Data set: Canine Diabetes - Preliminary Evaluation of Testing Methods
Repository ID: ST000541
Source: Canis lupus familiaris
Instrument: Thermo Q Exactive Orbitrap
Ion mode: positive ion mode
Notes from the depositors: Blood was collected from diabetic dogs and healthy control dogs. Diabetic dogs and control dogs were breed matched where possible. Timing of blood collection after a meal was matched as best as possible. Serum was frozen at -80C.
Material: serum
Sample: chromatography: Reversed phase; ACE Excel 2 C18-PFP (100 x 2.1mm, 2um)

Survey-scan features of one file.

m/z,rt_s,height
203.2224,40,4.2e5
129.1384,40,1.0e5
209.0898,41,6.6e5
122.9243,41,6.0e5
110.0711,43,9.3e5
172.0575,43,6.8e5
126.1024,43,6.2e5
337.1082,43,8.0e5
349.1208,43,3.6e5
115.0753,43,3.5e5
131.0467,43,1.6e5
385.1200,43,1.5e5
111.0802,43,8.8e4
117.0545,44,8.0e5
109.0283,44,7.3e5
265.0686,44,6.3e5
96.0675,44,4.2e5
204.0857,44,4.2e5
167.0211,44,4.0e5
109.0757,44,3.6e5
81.0444,44,2.9e5
135.0650,44,2.5e5
174.0189,45,8.6e5
154.0473,45,7.5e5
263.0724,45,2.0e5
153.0755,45,1.3e5
186.0538,45,1.3e5
296.0652,45,8.9e5
252.1071,45,4.2e5
332.1440,45,2.1e5
244.0785,45,1.1e5
125.0594,45,8.4e4
170.0420,46,7.4e5
263.1107,46,4.0e5
102.0660,46,2.8e5
265.0224,46,2.3e5
210.9674,46,2.0e5
325.0541,46,1.6e5
78.0662,46,1.4e5
74.0232,46,5.3e5
